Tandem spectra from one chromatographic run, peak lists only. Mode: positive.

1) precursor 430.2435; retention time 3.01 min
111.9745 (5.8)
124.1149 (5.8)
145.0736 (5.9)
159.0684 (8.7)
185.0840 (5.7)
199.0904 (5.3)
211.0982 (5.3)
216.1269 (33.8)
216.1545 (9.7)
217.1274 (6.8)
224.0968 (6.1)
282.0921 (6.3)
385.0151 (5.8)
391.7216 (5.2)
413.2301 (5.9)
413.7424 (5.7)
424.7275 (9.6)
430.2421 (100.0)

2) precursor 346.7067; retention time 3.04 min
133.0908 (10.2)
137.0658 (27.7)
163.0787 (10.3)
164.0856 (7.9)
167.0492 (6.5)
219.1251 (7.0)
241.1370 (11.2)
263.1440 (11.3)
295.1351 (9.1)
307.1745 (6.9)
311.1772 (6.9)
316.1813 (8.5)
327.1557 (12.4)
328.1680 (7.1)
338.1927 (100.0)
338.6957 (17.7)
339.1970 (10.9)
346.7071 (8.7)

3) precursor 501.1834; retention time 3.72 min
167.1135 (36.1)
207.1307 (36.9)
221.0861 (37.7)
227.1189 (41.8)
266.1365 (38.5)
305.1785 (39.4)
307.1774 (50.8)
325.1700 (42.6)
333.6545 (36.9)
338.1921 (40.2)
356.2919 (37.7)
371.0164 (36.9)
396.0824 (36.9)
431.1666 (40.2)
441.1523 (100.0)
449.2945 (55.8)
465.2765 (39.4)
467.2920 (36.1)

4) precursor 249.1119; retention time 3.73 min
131.0076 (4.4)
141.0629 (4.3)
141.0913 (3.6)
152.9658 (3.4)
162.1422 (3.7)
163.0786 (4.6)
176.0804 (4.7)
177.8250 (4.5)
187.9268 (4.4)
191.1048 (4.1)
192.0909 (4.9)
217.1241 (6.4)
218.0517 (3.9)
222.0933 (3.8)
229.1177 (5.1)
234.1546 (4.4)
238.9570 (4.1)
249.1113 (100.0)

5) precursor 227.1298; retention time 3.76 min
96.0274 (48.5)
99.0558 (48.5)
105.0681 (60.8)
121.1120 (44.3)
125.0701 (54.6)
157.9930 (47.4)
163.1116 (50.5)
167.1135 (40.2)
169.0977 (60.8)
169.9917 (43.3)
173.0227 (49.5)
184.9920 (41.2)
185.0813 (58.7)
194.1568 (46.4)
209.1193 (100.0)
209.1547 (46.4)
210.1375 (46.4)
227.1291 (64.9)

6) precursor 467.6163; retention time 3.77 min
102.0730 (43.1)
155.0774 (41.6)
166.8512 (49.6)
177.1118 (40.1)
199.1268 (82.5)
221.1417 (73.7)
243.1586 (58.4)
254.1516 (45.3)
305.1785 (42.3)
307.6903 (48.2)
315.1179 (45.3)
316.7026 (47.4)
320.1936 (47.4)
321.1915 (47.4)
448.1288 (46.7)
461.9341 (40.1)
465.2442 (100.0)
465.2793 (76.6)

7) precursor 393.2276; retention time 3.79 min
125.1056 (46.5)
137.0618 (39.5)
143.1148 (42.1)
149.0277 (47.4)
151.1033 (42.1)
171.0883 (38.6)
175.0783 (41.2)
210.0883 (48.2)
232.1126 (45.6)
325.1914 (48.2)
347.2070 (54.4)
372.1556 (50.0)
376.1398 (39.5)
376.2662 (43.0)
379.7031 (44.7)
385.1217 (41.2)
391.2127 (100.0)
393.2287 (81.6)

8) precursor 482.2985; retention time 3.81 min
107.0909 (46.0)
165.0949 (77.9)
177.1161 (100.0)
178.9146 (46.9)
179.0770 (52.2)
203.1771 (47.8)
217.0858 (46.0)
221.1126 (49.6)
232.1216 (60.2)
243.1545 (62.0)
265.1600 (50.4)
309.1635 (48.7)
329.1691 (45.1)
465.2117 (46.0)
475.2889 (56.6)
476.9641 (49.6)
479.2552 (57.5)
480.2703 (47.8)

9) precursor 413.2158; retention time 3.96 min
99.0498 (27.6)
111.0897 (36.8)
119.1268 (24.7)
123.0265 (33.9)
209.1576 (25.3)
214.1548 (25.9)
215.1198 (25.3)
225.1406 (23.6)
227.1727 (35.6)
241.1554 (29.9)
263.0835 (31.6)
280.1067 (24.1)
346.1360 (27.0)
362.2403 (31.0)
372.1401 (24.7)
394.6970 (23.6)
411.2462 (46.0)
413.2113 (100.0)

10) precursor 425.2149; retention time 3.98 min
77.0645 (29.1)
127.0832 (26.6)
197.0485 (34.8)
209.0741 (27.2)
221.0652 (34.8)
259.7788 (26.6)
313.0966 (27.2)
315.1742 (38.0)
317.6948 (31.0)
337.3286 (26.6)
368.0930 (27.9)
385.0967 (29.1)
401.1401 (30.4)
407.2402 (31.0)
423.1701 (44.3)
423.2098 (67.1)
423.2924 (28.5)
425.2154 (100.0)

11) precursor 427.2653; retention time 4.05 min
119.0464 (17.9)
193.9989 (16.6)
211.1511 (15.0)
240.0934 (21.6)
240.8649 (19.3)
278.1050 (17.6)
298.1099 (15.0)
335.2301 (16.6)
349.1006 (18.6)
381.6521 (17.9)
385.1124 (16.9)
389.0318 (17.6)
391.2505 (15.0)
408.2504 (22.9)
424.2024 (17.3)
425.2112 (20.9)
425.2554 (18.9)
427.2593 (100.0)

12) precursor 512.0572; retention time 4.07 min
79.9364 (36.7)
133.0909 (54.2)
155.1047 (63.2)
177.0375 (37.4)
177.1106 (52.4)
199.1282 (100.0)
221.1430 (63.2)
243.1536 (50.6)
257.8226 (39.2)
309.1894 (46.4)
309.2174 (77.7)
323.8622 (44.0)
359.2276 (35.5)
482.5227 (43.4)
497.2041 (73.5)
500.8001 (42.2)
508.3147 (39.2)
510.5489 (39.8)

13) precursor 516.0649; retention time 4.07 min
133.0927 (65.2)
146.0988 (39.1)
177.1188 (100.0)
212.1345 (36.0)
221.1441 (62.7)
243.1503 (60.3)
257.8130 (34.8)
265.1655 (70.8)
287.6880 (35.4)
314.6867 (41.6)
340.2187 (39.1)
423.1742 (39.1)
487.2908 (35.4)
499.2841 (52.2)
514.0382 (34.8)
514.2273 (70.8)
514.2430 (45.3)
514.2523 (73.9)

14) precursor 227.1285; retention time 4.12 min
92.8962 (26.0)
123.1302 (17.9)
140.0719 (17.1)
149.0991 (20.3)
149.1331 (19.9)
151.1008 (17.5)
155.0822 (26.0)
158.0028 (16.3)
163.9516 (30.9)
175.0282 (25.6)
191.9556 (17.9)
199.0032 (19.1)
202.0750 (22.8)
208.1887 (19.9)
209.1547 (20.3)
211.1294 (19.9)
212.1615 (19.9)
227.1273 (100.0)

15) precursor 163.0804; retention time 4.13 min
105.0396 (59.5)
106.0462 (54.1)
121.1071 (100.0)
131.0485 (63.5)
135.0840 (48.6)
139.9518 (25.7)
139.9885 (78.4)
140.9895 (39.2)
158.1379 (79.7)
161.1089 (79.7)

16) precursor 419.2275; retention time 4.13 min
125.1059 (27.1)
167.0779 (25.1)
171.1415 (25.1)
204.0516 (23.7)
205.0843 (24.6)
210.0334 (24.2)
213.1142 (52.2)
227.1285 (38.6)
231.1273 (26.1)
245.1352 (54.6)
261.1211 (24.2)
298.1167 (27.5)
367.1581 (24.2)
383.2361 (24.6)
401.2144 (100.0)
401.2905 (24.2)
402.2228 (24.6)
403.2424 (26.1)

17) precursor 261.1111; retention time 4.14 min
76.8777 (3.8)
98.9171 (7.1)
109.0686 (7.9)
114.9973 (8.0)
130.0866 (9.2)
151.0812 (11.1)
159.1481 (9.0)
168.9216 (6.3)
201.0635 (10.0)
219.8655 (4.4)
222.0219 (5.7)
227.0610 (7.1)
232.9318 (7.9)
236.1288 (11.7)
245.1211 (4.6)
251.8974 (8.6)
252.0175 (3.6)
261.1125 (100.0)

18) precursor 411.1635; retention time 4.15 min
105.0374 (16.5)
117.0486 (26.7)
139.1572 (16.2)
147.0529 (21.1)
162.0740 (22.9)
203.0182 (18.0)
207.8787 (18.0)
293.2165 (16.2)
307.1805 (16.5)
331.2013 (19.2)
334.2033 (16.5)
335.1791 (17.7)
374.9132 (18.0)
383.1543 (23.3)
395.2427 (19.9)
398.1760 (18.0)
404.6954 (26.3)
411.1601 (100.0)

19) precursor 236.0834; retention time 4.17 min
99.0478 (9.4)
105.0374 (10.6)
115.0465 (9.4)
120.9954 (9.4)
127.0810 (9.8)
136.1175 (9.6)
142.0359 (11.9)
150.0679 (9.6)
155.0712 (27.7)
163.0803 (9.8)
185.0135 (9.1)
193.0823 (9.1)
195.0284 (11.3)
218.1178 (10.9)
219.0224 (8.7)
219.1785 (8.9)
231.1342 (10.0)
236.0824 (100.0)

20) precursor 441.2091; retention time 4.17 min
98.0680 (7.2)
117.9633 (7.5)
165.0619 (7.0)
190.8874 (6.8)
199.1156 (7.3)
213.1192 (8.1)
262.1160 (7.6)
308.0498 (8.9)
319.1189 (7.3)
322.1300 (6.7)
377.1207 (7.0)
391.0206 (7.5)
391.2056 (9.2)
396.6804 (7.5)
410.1668 (8.6)
415.1273 (8.6)
439.2106 (7.0)
441.2083 (100.0)

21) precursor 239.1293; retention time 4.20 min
104.1075 (14.9)
105.0393 (27.0)
106.0453 (12.9)
147.9908 (11.8)
161.9597 (8.1)
162.9922 (13.5)
163.0797 (100.0)
163.1029 (14.3)
164.0823 (21.9)
165.0796 (11.2)
172.1886 (10.4)
176.1226 (9.3)
179.0291 (13.5)
179.0744 (9.0)
181.0604 (25.3)
195.1369 (11.2)
220.1520 (11.2)
239.1293 (7.9)

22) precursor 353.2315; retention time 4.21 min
76.8830 (13.3)
127.1124 (16.5)
142.9315 (11.7)
157.0887 (12.6)
204.0972 (15.2)
210.1604 (14.2)
211.1425 (13.6)
233.1202 (14.9)
259.2050 (17.2)
268.9814 (13.6)
306.2466 (13.6)
313.2023 (18.8)
315.2001 (14.2)
316.6847 (19.4)
326.0388 (12.0)
335.1464 (16.8)
351.2067 (47.9)
353.2299 (100.0)

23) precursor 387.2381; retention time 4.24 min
127.1191 (79.7)
171.1065 (76.3)
181.0520 (88.2)
191.0744 (79.7)
211.1309 (84.8)
219.2109 (72.9)
245.1430 (79.7)
251.1085 (91.6)
296.0998 (83.1)
318.1490 (76.3)
324.3448 (79.7)
327.1393 (98.4)
333.1710 (76.3)
341.1077 (84.8)
351.2615 (72.9)
385.2219 (72.9)
385.2668 (79.7)
387.2330 (100.0)

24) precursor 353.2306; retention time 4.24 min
88.0232 (9.1)
145.0400 (9.9)
191.0056 (9.9)
211.1627 (12.0)
219.1225 (13.5)
224.1681 (12.5)
235.0018 (14.0)
237.1974 (14.3)
251.0956 (14.3)
259.2018 (9.4)
273.0406 (15.1)
314.1399 (11.7)
315.1742 (15.1)
333.1710 (11.7)
334.2037 (14.0)
336.1965 (10.9)
351.2137 (29.1)
353.2305 (100.0)

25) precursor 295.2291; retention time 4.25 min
83.9347 (44.5)
110.9597 (35.3)
129.0763 (38.6)
132.0619 (33.6)
135.0886 (40.3)
153.0962 (35.3)
153.1159 (52.1)
160.1339 (58.8)
169.1416 (44.5)
199.1493 (38.6)
211.0849 (38.6)
215.1782 (40.3)
221.1007 (37.8)
222.9927 (36.1)
241.1059 (43.7)
241.1939 (67.2)
257.2517 (100.0)
259.2050 (36.1)

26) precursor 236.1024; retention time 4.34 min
109.9370 (28.1)
127.0832 (25.5)
137.1364 (35.9)
145.0493 (23.5)
149.0311 (29.4)
163.0734 (26.8)
167.0748 (20.9)
171.1117 (22.2)
172.1076 (25.5)
175.0809 (20.9)
177.1196 (30.1)
180.1064 (25.5)
199.1352 (22.2)
209.0468 (30.1)
217.1086 (28.1)
217.1501 (23.5)
229.0784 (24.8)
236.1006 (100.0)

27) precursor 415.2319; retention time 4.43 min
148.0488 (12.4)
159.0903 (12.2)
167.0722 (11.6)
219.0989 (11.4)
227.0556 (10.5)
227.1301 (29.6)
325.1660 (12.0)
336.2219 (11.8)
341.6848 (11.8)
355.1091 (13.1)
356.1750 (10.7)
364.1653 (12.4)
379.2360 (14.6)
381.2633 (11.2)
387.1107 (10.9)
397.2165 (14.8)
413.2517 (16.7)
415.2305 (100.0)

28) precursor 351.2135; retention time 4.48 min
119.9122 (4.1)
125.1012 (4.2)
155.1140 (4.6)
166.0526 (4.0)
214.1082 (4.7)
237.1667 (4.8)
239.1723 (5.9)
244.0723 (4.2)
244.7630 (4.8)
257.0978 (4.3)
287.1921 (4.6)
314.7681 (4.8)
332.3142 (4.7)
335.3140 (4.7)
349.1565 (7.1)
349.2007 (9.3)
349.2390 (4.2)
351.2146 (100.0)

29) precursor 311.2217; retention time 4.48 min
107.0595 (34.9)
107.0930 (34.2)
135.1233 (30.2)
147.1229 (35.6)
163.1573 (25.5)
169.1261 (34.9)
195.1424 (26.9)
227.1907 (28.2)
253.1435 (34.9)
256.1000 (35.6)
265.1761 (30.9)
281.1635 (33.5)
291.2007 (31.5)
293.1233 (30.2)
293.2140 (100.0)
309.1289 (40.9)
309.2105 (31.5)
311.2244 (29.5)

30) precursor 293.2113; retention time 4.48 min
97.0753 (57.7)
115.9661 (60.3)
119.0920 (48.7)
130.0889 (64.1)
151.1180 (55.1)
155.8962 (82.0)
160.1411 (50.0)
185.0325 (60.3)
193.0851 (53.9)
203.1657 (51.3)
209.1173 (100.0)
235.1788 (64.1)
255.2218 (91.0)
273.2174 (52.6)
278.2180 (68.0)
283.0990 (53.9)
291.1653 (55.1)
293.2085 (66.7)

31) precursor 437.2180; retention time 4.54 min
111.0603 (20.0)
111.0866 (18.2)
144.0781 (24.5)
193.1209 (21.8)
249.1098 (18.6)
250.1852 (25.0)
265.1793 (22.3)
280.1632 (18.2)
302.9572 (25.0)
307.1387 (22.7)
308.1475 (20.9)
342.2222 (23.2)
417.2549 (17.7)
419.2368 (19.1)
420.2398 (24.5)
435.1840 (19.1)
435.2763 (100.0)
435.3299 (27.3)

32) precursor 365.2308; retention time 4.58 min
109.1144 (74.6)
136.1152 (74.6)
153.1282 (74.6)
167.1185 (69.5)
187.0656 (71.2)
187.0847 (69.5)
221.0889 (86.5)
241.0194 (71.2)
246.2192 (79.7)
275.9190 (74.6)
296.1032 (100.0)
304.1432 (71.2)
314.1152 (69.5)
319.6595 (98.3)
322.0872 (76.3)
349.2011 (79.7)
354.7194 (74.6)
363.1751 (81.4)

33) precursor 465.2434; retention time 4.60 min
102.0790 (27.0)
123.0508 (23.5)
147.0554 (23.0)
225.1287 (27.0)
235.1270 (27.0)
239.0675 (24.0)
243.1064 (25.5)
265.1405 (25.0)
317.0674 (23.0)
351.1862 (24.0)
370.3724 (23.5)
386.1131 (26.5)
405.9778 (25.0)
430.2040 (28.4)
450.2502 (24.5)
456.2710 (24.5)
463.2734 (30.4)
465.2408 (100.0)

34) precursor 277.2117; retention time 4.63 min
134.9800 (60.9)
174.9968 (52.2)
193.9960 (47.8)
209.0542 (56.5)
220.1461 (58.0)
221.1098 (59.4)
230.1189 (92.8)
233.9445 (53.6)
233.9811 (53.6)
251.2096 (60.9)
254.1326 (100.0)
255.0598 (84.1)
258.2449 (58.0)
260.1352 (52.2)
263.1644 (58.0)
264.1273 (60.9)
275.1176 (65.2)
275.1825 (43.5)

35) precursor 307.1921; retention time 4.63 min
99.9809 (27.7)
106.0454 (29.7)
179.0531 (32.3)
197.1353 (27.1)
219.0108 (27.1)
219.2081 (28.4)
237.1301 (35.5)
248.0621 (28.4)
255.9951 (29.7)
278.0124 (32.9)
287.2025 (31.6)
288.1712 (29.7)
289.2161 (35.5)
290.1408 (36.8)
291.1942 (52.9)
296.1445 (31.0)
305.1628 (51.0)
307.1920 (100.0)

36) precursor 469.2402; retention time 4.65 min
119.0573 (21.1)
128.0677 (21.9)
149.0676 (19.0)
156.1175 (19.8)
191.0414 (19.8)
276.1373 (22.3)
285.8077 (22.7)
319.0336 (21.5)
334.2508 (19.4)
369.1823 (20.3)
385.2415 (19.8)
408.3069 (22.7)
427.1754 (21.1)
427.3153 (24.8)
453.3382 (19.0)
454.1522 (22.3)
467.2664 (30.2)
469.2372 (100.0)

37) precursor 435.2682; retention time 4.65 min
151.0862 (10.7)
155.0774 (9.9)
184.0728 (10.7)
248.1404 (11.6)
267.1633 (8.7)
305.0254 (8.9)
323.1597 (8.7)
354.2323 (9.1)
355.2369 (10.3)
377.1518 (11.4)
377.2291 (8.7)
415.2125 (10.7)
417.2101 (9.9)
418.3044 (9.1)
426.7560 (8.9)
432.2374 (8.7)
433.2539 (32.2)
435.2731 (100.0)

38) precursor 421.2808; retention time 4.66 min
112.0882 (65.6)
120.0430 (67.2)
162.0611 (77.1)
217.0800 (78.7)
234.1119 (63.9)
244.0444 (77.1)
248.1780 (67.2)
296.1478 (63.9)
299.1866 (85.2)
307.1563 (100.0)
341.2254 (98.3)
348.1086 (68.8)
357.2202 (67.2)
361.2298 (85.2)
369.1096 (90.2)
377.1595 (85.2)
378.7923 (81.9)
401.1722 (77.1)

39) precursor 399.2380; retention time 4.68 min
149.0238 (82.1)
183.1101 (74.6)
193.1182 (76.1)
207.9706 (92.6)
210.9343 (100.0)
211.1325 (64.2)
227.1397 (61.2)
227.9532 (59.7)
351.1525 (71.7)
360.2582 (68.7)
363.2162 (68.7)
366.3274 (71.7)
375.0829 (70.2)
379.2006 (73.2)
380.2540 (85.1)
383.2674 (70.2)
385.2101 (91.1)
389.1536 (76.1)

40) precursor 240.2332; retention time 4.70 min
82.0729 (24.7)
153.1331 (19.8)
154.0555 (14.8)
179.1089 (22.5)
182.0103 (20.9)
182.1070 (18.1)
193.9266 (18.7)
197.0876 (22.0)
215.1490 (29.7)
215.9232 (6.0)
221.0327 (20.9)
221.1126 (21.4)
222.0576 (24.2)
224.8868 (19.2)
225.0480 (13.2)
238.0441 (4.4)
240.2305 (100.0)

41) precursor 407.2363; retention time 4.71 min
99.0557 (47.4)
119.0899 (46.4)
121.0699 (52.6)
132.1054 (54.6)
253.1403 (52.6)
281.1902 (42.3)
285.2057 (52.6)
287.1483 (46.4)
303.9973 (44.3)
319.1544 (41.2)
327.1717 (42.3)
347.9971 (52.6)
389.1339 (49.5)
389.2478 (44.3)
404.2472 (74.2)
405.2247 (62.9)
405.2542 (76.3)
407.2399 (100.0)

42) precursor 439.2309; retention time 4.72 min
107.0950 (13.2)
113.9094 (12.4)
169.9629 (15.8)
193.1624 (12.4)
204.0971 (13.2)
206.1349 (13.0)
240.0902 (11.8)
258.0878 (11.8)
271.1365 (16.6)
272.0515 (12.7)
277.2063 (12.4)
367.3640 (11.8)
369.2087 (12.7)
380.2032 (13.5)
401.1240 (15.2)
420.2805 (16.1)
437.2406 (30.7)
439.2246 (100.0)

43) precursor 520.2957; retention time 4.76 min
124.0838 (80.6)
171.1611 (83.9)
184.1186 (98.4)
210.1662 (85.4)
215.1344 (83.9)
278.1383 (91.9)
307.1492 (88.7)
318.8910 (85.4)
345.0926 (83.9)
369.2930 (100.0)
424.7068 (91.9)
434.2504 (90.3)
445.2597 (83.9)
450.2627 (79.0)
477.3084 (90.3)
510.5248 (98.4)
517.3075 (91.9)
518.7326 (93.5)

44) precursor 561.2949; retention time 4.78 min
124.0883 (69.8)
155.1014 (57.0)
191.0882 (59.3)
227.1357 (100.0)
236.1290 (62.8)
237.1331 (54.6)
280.1234 (53.5)
287.1451 (68.6)
307.1599 (59.3)
317.1383 (54.6)
345.9843 (53.5)
400.1883 (64.0)
406.2667 (61.6)
480.9899 (61.6)
487.5856 (61.6)
503.3066 (54.6)
559.1343 (55.8)
559.2958 (67.5)

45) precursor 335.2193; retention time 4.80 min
95.0916 (24.5)
101.0341 (28.1)
165.0974 (30.1)
167.1134 (21.9)
210.8303 (31.1)
244.2931 (27.1)
251.1274 (30.6)
251.1616 (23.5)
292.0794 (25.5)
295.3366 (23.5)
309.9424 (24.0)
316.2173 (24.5)
317.1098 (22.4)
318.2342 (30.6)
324.2015 (32.2)
333.2000 (26.5)
333.2654 (26.0)
335.2195 (100.0)

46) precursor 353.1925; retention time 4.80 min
96.0975 (14.4)
97.1087 (17.0)
100.1062 (10.9)
112.1219 (10.9)
160.9965 (12.1)
180.0370 (9.5)
193.1210 (16.1)
195.1034 (12.9)
223.0644 (10.3)
251.0580 (14.1)
291.1550 (12.6)
301.1104 (11.2)
318.0035 (12.4)
335.2229 (15.2)
351.1701 (14.1)
351.2122 (25.3)
351.3204 (12.4)
353.1915 (100.0)

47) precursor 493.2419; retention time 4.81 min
166.0987 (5.0)
169.1234 (5.5)
204.9737 (5.6)
209.1288 (5.7)
228.1184 (5.8)
275.0865 (5.4)
287.1684 (6.1)
359.9446 (5.7)
372.1476 (6.9)
396.6961 (5.2)
430.1171 (5.5)
435.1964 (5.6)
473.2646 (5.4)
476.3045 (9.1)
485.2106 (5.4)
491.2519 (12.2)
491.3038 (9.9)
493.2400 (100.0)

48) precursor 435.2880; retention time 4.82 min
105.0762 (71.0)
139.0567 (53.5)
152.0465 (64.0)
183.1154 (55.8)
277.1732 (47.7)
292.2256 (54.7)
294.8442 (50.0)
295.0083 (57.0)
309.1649 (46.5)
333.2399 (55.8)
343.1064 (50.0)
346.1692 (47.7)
361.2182 (54.7)
387.1929 (51.2)
414.2112 (72.1)
419.2652 (53.5)
433.1644 (86.0)
433.2532 (100.0)

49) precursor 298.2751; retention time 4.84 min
137.1387 (36.3)
145.0232 (30.8)
151.1204 (28.8)
165.1639 (30.8)
197.1867 (31.5)
216.9157 (32.9)
218.0839 (46.6)
238.7416 (27.4)
241.0379 (34.9)
250.2573 (51.4)
251.0643 (36.3)
257.2496 (45.9)
260.2409 (28.8)
263.9267 (32.2)
268.2552 (30.8)
278.2478 (52.1)
280.2634 (100.0)
281.2675 (28.1)

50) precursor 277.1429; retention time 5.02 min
84.9533 (13.0)
119.0921 (11.9)
136.1269 (11.9)
156.0454 (8.8)
173.0174 (9.0)
181.9889 (12.5)
196.0052 (11.1)
222.0221 (9.3)
223.1771 (6.4)
234.0936 (6.1)
257.2511 (10.3)
261.7393 (6.4)
263.2160 (9.0)
274.2225 (10.1)
277.1432 (100.0)

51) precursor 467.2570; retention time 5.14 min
166.1014 (20.1)
171.1407 (52.1)
174.0661 (20.5)
221.1483 (20.1)
263.1515 (21.6)
373.3007 (20.1)
407.2381 (20.5)
421.2403 (22.0)
425.2446 (25.1)
433.2892 (21.6)
436.2853 (23.5)
438.0371 (20.1)
456.7590 (43.6)
464.2210 (21.6)
464.7698 (22.0)
465.2398 (38.2)
465.2724 (19.7)
467.2519 (100.0)

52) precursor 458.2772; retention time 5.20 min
147.0819 (64.5)
171.1455 (57.9)
218.1161 (85.5)
227.1636 (79.0)
229.0783 (68.4)
239.0953 (59.2)
268.2572 (60.5)
274.1367 (59.2)
385.2530 (59.2)
389.2673 (68.4)
393.8513 (64.5)
396.2602 (63.1)
403.2794 (64.5)
413.2681 (73.7)
435.0179 (71.0)
441.4171 (73.7)
455.2978 (67.1)
458.2757 (100.0)

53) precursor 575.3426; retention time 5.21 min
89.0286 (33.9)
125.1021 (44.4)
158.1154 (32.2)
180.9674 (33.3)
227.1309 (63.3)
245.1386 (34.4)
369.2274 (66.1)
387.2343 (67.8)
388.2403 (40.0)
397.2268 (49.4)
415.2298 (50.5)
416.2326 (38.3)
500.0388 (31.1)
540.3197 (38.9)
541.3243 (34.4)
557.3319 (100.0)
558.3326 (50.0)
573.3038 (33.9)

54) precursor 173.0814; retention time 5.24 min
105.0190 (45.0)
130.0117 (30.0)
130.9710 (27.9)
132.1076 (27.9)
133.0815 (10.7)
146.0410 (21.4)
150.0141 (30.7)
158.1204 (36.4)
171.0647 (22.9)
173.0808 (100.0)

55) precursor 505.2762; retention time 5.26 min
135.0053 (44.8)
185.1298 (36.0)
188.1066 (35.2)
233.1352 (55.2)
253.1496 (38.4)
281.0932 (32.0)
281.1533 (38.4)
293.2061 (41.6)
296.1955 (32.0)
366.2433 (39.2)
404.8874 (32.8)
409.1836 (39.2)
415.1107 (33.6)
432.2700 (53.6)
453.3462 (34.4)
463.2732 (39.2)
503.2981 (100.0)
505.2741 (84.8)

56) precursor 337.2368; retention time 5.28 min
122.8851 (5.7)
160.0379 (8.1)
193.1374 (14.0)
243.0688 (10.4)
249.1097 (7.3)
286.8580 (10.9)
289.1378 (8.8)
290.1132 (11.2)
312.9555 (6.8)
315.0715 (6.8)
316.6560 (8.8)
319.2181 (8.8)
321.2017 (7.0)
331.6902 (12.2)
335.1875 (13.5)
335.2220 (23.6)
335.3501 (15.1)
337.2326 (100.0)

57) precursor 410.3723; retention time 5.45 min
91.0604 (19.4)
97.1107 (22.3)
109.0750 (20.4)
153.0938 (18.4)
245.0714 (26.2)
247.9962 (25.7)
258.0529 (20.4)
313.2517 (19.4)
326.3300 (23.3)
331.8828 (22.3)
343.1251 (24.8)
349.1901 (21.9)
368.3797 (19.9)
377.3296 (26.2)
392.3008 (22.8)
393.3619 (33.5)
394.3493 (19.9)
410.3720 (100.0)

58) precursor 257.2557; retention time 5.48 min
131.0076 (90.1)
141.1008 (70.0)
143.1220 (98.3)
151.0276 (53.3)
160.9913 (55.0)
166.9823 (60.0)
191.1461 (60.0)
197.1605 (76.7)
217.0860 (51.7)
219.0226 (85.0)
221.1927 (100.0)
222.9513 (46.7)
223.0494 (41.7)
236.1352 (86.7)
240.1584 (66.7)
255.0503 (60.0)
255.1139 (55.0)
255.1679 (68.4)

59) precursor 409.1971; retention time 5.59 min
123.0838 (7.0)
183.0939 (7.0)
236.0004 (7.7)
237.1881 (7.2)
280.1232 (9.7)
297.1314 (9.3)
297.1760 (7.0)
343.1248 (7.9)
352.1078 (8.1)
352.6757 (10.6)
365.6987 (8.4)
368.0778 (10.4)
369.1515 (9.7)
377.6890 (7.2)
387.4201 (8.8)
391.1740 (8.8)
391.2291 (8.4)
409.2000 (100.0)

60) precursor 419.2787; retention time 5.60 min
119.0877 (25.7)
154.1345 (25.7)
161.0997 (35.0)
191.1156 (42.1)
195.0700 (30.0)
199.0650 (37.9)
239.1537 (30.0)
255.2312 (31.4)
269.1347 (43.6)
303.1755 (34.3)
327.1824 (35.7)
344.1393 (31.4)
378.9896 (32.2)
383.2400 (37.1)
394.1436 (28.6)
417.2338 (29.3)
417.2610 (59.3)
419.2790 (100.0)

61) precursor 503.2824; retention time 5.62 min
135.1233 (36.3)
157.0862 (29.4)
199.1700 (51.3)
223.1354 (29.4)
254.0087 (29.4)
309.2105 (32.5)
347.1252 (26.2)
381.4578 (33.1)
385.0539 (26.2)
385.2609 (31.9)
441.3085 (43.1)
453.3508 (28.1)
470.2778 (27.5)
481.2603 (26.9)
500.8175 (34.4)
501.2735 (95.6)
501.3103 (36.3)
503.2871 (100.0)

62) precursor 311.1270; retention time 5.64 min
123.0883 (12.6)
125.1056 (17.6)
142.9421 (19.5)
169.1391 (10.7)
171.0181 (17.2)
201.2556 (15.6)
221.0357 (16.4)
226.0254 (19.8)
241.2080 (12.6)
259.0582 (13.0)
260.7293 (21.0)
272.1765 (23.3)
275.1989 (13.4)
277.2198 (12.6)
293.2167 (16.8)
295.2239 (21.4)
309.1348 (21.0)
311.1258 (100.0)

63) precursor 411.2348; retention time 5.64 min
121.9649 (10.3)
140.0484 (9.8)
170.9738 (9.8)
189.0497 (10.5)
199.1746 (10.5)
225.0959 (10.0)
268.3063 (9.0)
282.2793 (9.0)
287.1956 (10.0)
300.1443 (10.5)
311.2156 (10.7)
338.3457 (12.4)
349.1789 (12.0)
353.2330 (10.9)
393.1778 (13.1)
405.0681 (11.1)
409.2687 (13.1)
411.2338 (100.0)

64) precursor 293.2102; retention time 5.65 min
131.0964 (22.1)
135.1234 (30.5)
147.0820 (13.6)
157.8954 (13.0)
160.1395 (100.0)
161.1427 (26.6)
164.0432 (29.9)
231.0345 (17.5)
235.1423 (33.8)
257.2256 (18.2)
259.1474 (14.3)
277.8033 (7.1)
278.2181 (29.9)
291.1891 (22.1)
293.2119 (39.6)

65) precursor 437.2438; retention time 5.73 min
155.1442 (18.0)
176.9978 (15.3)
199.1716 (25.5)
199.1941 (35.0)
200.1756 (16.3)
225.1434 (16.7)
263.9654 (17.7)
277.1765 (16.0)
287.1245 (17.0)
314.2032 (15.0)
369.0826 (22.1)
409.7073 (20.1)
410.0941 (16.7)
426.2296 (19.7)
427.2574 (17.7)
434.2337 (16.0)
435.2617 (51.4)
437.2457 (100.0)

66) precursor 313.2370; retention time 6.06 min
91.0603 (19.1)
106.0924 (26.8)
117.0744 (24.8)
137.8924 (22.9)
161.1022 (26.1)
181.1602 (19.1)
193.1237 (25.5)
221.1066 (24.8)
257.0403 (25.5)
267.0655 (24.8)
271.2578 (41.4)
277.0837 (22.9)
279.2246 (35.0)
287.2055 (21.0)
292.1508 (30.6)
299.2690 (19.1)
311.1978 (17.8)
313.2329 (100.0)

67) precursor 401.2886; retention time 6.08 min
109.1039 (13.8)
119.0529 (19.0)
143.0004 (13.8)
163.0747 (15.2)
174.8492 (16.2)
255.1167 (15.5)
266.1945 (13.5)
282.2790 (15.9)
283.2668 (27.2)
284.2518 (15.5)
297.3034 (18.6)
305.1781 (17.6)
319.1329 (17.2)
358.2136 (21.4)
398.9308 (14.1)
399.1335 (12.4)
399.2488 (12.8)
401.2850 (100.0)

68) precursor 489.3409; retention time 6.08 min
175.1045 (27.1)
207.1333 (25.4)
219.0959 (24.3)
227.1246 (25.4)
240.9698 (29.9)
275.2779 (24.9)
340.8355 (24.9)
351.1262 (27.7)
365.1359 (24.3)
370.9545 (23.7)
371.1577 (28.8)
426.2049 (23.7)
428.2122 (26.6)
439.2203 (26.0)
442.1950 (26.6)
457.3425 (24.3)
486.2808 (26.6)
489.3422 (100.0)

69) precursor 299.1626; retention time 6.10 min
129.1260 (12.6)
141.0770 (8.9)
148.9363 (10.3)
155.1541 (9.9)
158.9473 (13.3)
192.9522 (11.6)
200.0714 (9.9)
216.9596 (9.9)
239.0829 (13.0)
239.2275 (11.6)
244.0721 (11.8)
257.2504 (11.8)
269.0824 (8.6)
276.2594 (12.8)
297.1896 (13.3)
297.2445 (13.5)
297.2754 (10.1)
299.1627 (100.0)

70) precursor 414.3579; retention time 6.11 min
99.0557 (24.3)
132.9988 (24.9)
133.1042 (23.7)
243.0938 (20.3)
253.2035 (19.2)
254.0402 (23.2)
261.1212 (28.2)
277.0307 (18.6)
295.2656 (40.7)
297.2754 (18.1)
309.1683 (19.8)
341.1222 (28.8)
370.0428 (22.6)
371.1588 (37.3)
395.6660 (24.9)
412.2328 (17.5)
412.3250 (26.0)
414.3548 (100.0)

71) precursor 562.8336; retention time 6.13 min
121.0851 (72.4)
125.0966 (57.9)
133.0929 (63.1)
170.8279 (64.5)
217.1091 (60.5)
223.1144 (72.4)
227.2042 (60.5)
241.1985 (61.9)
257.2381 (59.2)
319.3249 (63.1)
398.2155 (57.9)
491.2261 (64.5)
504.0608 (63.1)
507.3727 (76.3)
542.4869 (69.7)
551.8019 (61.9)
559.3496 (100.0)
561.3269 (85.5)

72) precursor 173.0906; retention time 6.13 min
113.0255 (100.0)
127.0520 (71.4)
130.0139 (60.7)
130.9684 (80.4)
147.0022 (78.6)
153.1281 (64.3)
158.1254 (71.4)
166.1089 (87.6)

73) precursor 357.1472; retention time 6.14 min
89.0548 (13.8)
105.0748 (16.9)
167.1158 (16.6)
185.0350 (12.5)
186.1520 (14.4)
200.1445 (12.9)
241.1211 (20.1)
249.2510 (13.2)
265.2407 (16.9)
298.2643 (12.5)
308.0529 (12.9)
314.2178 (12.9)
315.1527 (12.9)
321.9369 (13.5)
338.3452 (14.1)
351.1298 (15.1)
355.3003 (13.2)
357.1458 (100.0)

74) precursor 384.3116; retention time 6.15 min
119.0116 (19.4)
173.0852 (23.9)
175.1334 (16.7)
207.0216 (20.7)
214.1516 (18.0)
235.1328 (16.2)
278.9784 (18.5)
279.1779 (16.7)
291.2227 (19.8)
325.1407 (18.0)
327.2002 (20.3)
339.2390 (16.7)
339.3490 (27.0)
349.2454 (17.1)
350.2279 (14.4)
364.1325 (14.9)
369.1588 (15.3)
384.3104 (100.0)

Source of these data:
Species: Homo sapiens
Instrument: maXis
Preparation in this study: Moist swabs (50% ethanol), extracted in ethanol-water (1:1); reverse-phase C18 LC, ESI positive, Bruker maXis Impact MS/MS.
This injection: material: skin swab
Data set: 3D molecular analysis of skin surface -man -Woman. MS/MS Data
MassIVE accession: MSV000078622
